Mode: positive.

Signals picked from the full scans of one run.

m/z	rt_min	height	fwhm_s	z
102.011	0.05	1.1e1	3	-
156.966	0.05	8.1e0	6	-
139.019	0.06	8.1e0	4	-
114.966	0.08	1.1e1	5	-
130.966	0.08	5.1e1	10	-
115.961	0.08	1.0e1	2	-
100.934	0.08	7.1e0	3	-
142.963	0.13	1.2e1	3	-
158.005	0.14	1.9e1	5	-
112.960	0.14	1.2e1	3	-
156.970	0.15	1.4e1	4	-
115.969	0.18	1.3e1	4	-
102.011	0.19	9.1e0	4	-
139.023	0.19	7.6e0	8	-
182.965	0.19	9.5e0	5	-
130.004	0.22	6.1e0	5	-
102.090	0.23	6.1e0	5	-
142.964	0.24	1.6e1	3	-
208.941	0.24	6.4e0	3	-
303.882	0.25	1.5e1	5	-
117.940	0.27	2.4e1	5	-
102.014	0.27	1.0e1	14	-
106.992	0.27	6.1e0	5	-
117.935	0.28	3.3e1	5	-
139.966	0.28	2.1e1	5	-
112.959	0.30	1.6e1	11	-
241.882	0.30	1.7e1	4	-
115.966	0.30	9.5e0	7	-
156.969	0.30	6.3e0	4	-
145.932	0.35	3.5e1	19	-
117.939	0.36	2.8e1	6	-
107.949	0.36	9.1e0	8	-
186.956	0.37	3.2e1	20	-
111.023	0.37	1.0e1	7	-
262.864	0.38	8.1e0	7	-
128.950	0.40	4.1e1	5	-
158.002	0.40	1.6e1	5	-
105.965	0.41	6.1e0	5	-
135.948	0.43	1.9e1	6	-
130.968	0.45	4.9e1	19	-
146.925	0.46	9.1e0	4	-
186.958	0.46	2.4e1	3	-
117.935	0.47	2.4e1	3	-
135.942	0.48	1.8e1	3	-
139.025	0.48	1.1e1	5	-
143.961	0.49	3.1e1	20	-
241.885	0.49	1.6e1	6	-
112.955	0.50	9.1e0	5	-
186.956	0.52	2.4e1	3	-
258.879	0.52	1.6e1	4	-
135.949	0.56	1.6e1	9	-
112.961	0.57	1.5e1	5	-
154.968	0.57	9.1e0	5	-
186.955	0.61	2.2e1	4	-
142.961	0.61	1.3e1	4	-
195.914	0.61	1.2e1	3	-
114.973	0.62	1.1e1	7	-
241.887	0.63	1.7e1	4	-
184.983	0.63	8.9e0	5	-
107.952	0.64	1.5e1	17	-
139.029	0.65	6.1e0	5	-
145.937	0.68	2.5e1	5	-
475.775	0.70	4.9e1	3	-
117.947	0.70	4.2e1	4	-
296.942	0.71	5.1e1	4	-
524.899	0.71	4.7e1	4	-
445.824	0.71	4.6e1	4	-
556.859	0.71	4.5e1	3	-
496.909	0.71	4.3e1	3	-
327.897	0.71	4.3e1	3	-
442.874	0.71	3.6e1	4	-
483.859	0.71	3.4e1	2	-
610.888	0.71	3.1e1	3	-
728.829	0.71	2.9e1	3	-
757.828	0.71	2.6e1	4	-
110.264	0.71	2.3e1	3	-
752.857	0.71	1.5e1	3	-
100.025	0.72	4.9e1	5	-
105.004	0.72	3.5e1	4	-
481.855	0.72	3.5e1	4	-
498.905	0.72	2.9e1	3	-
451.899	0.72	2.9e1	3	-
682.818	0.72	2.8e1	3	-
153.951	0.72	1.1e1	3	-
106.999	0.72	1.0e1	3	-
152.037	0.73	2.4e1	4	-
271.953	0.73	2.0e1	3	-
123.043	0.74	3.2e1	3	-
149.957	0.74	2.1e1	4	-
938.523	0.79	5.2e1	2	-
304.151	0.84	4.8e1	3	-
350.769	0.84	3.8e1	3	-
298.991	0.85	3.7e1	4	-
291.130	0.85	4.4e1	3	-
322.956	0.85	1.7e1	3	-
482.971	0.88	2.9e1	3	-
285.009	0.88	2.4e1	4	-
427.088	0.92	4.1e1	2	-
120.068	0.92	3.6e1	6	-
603.145	0.93	3.1e1	2	-
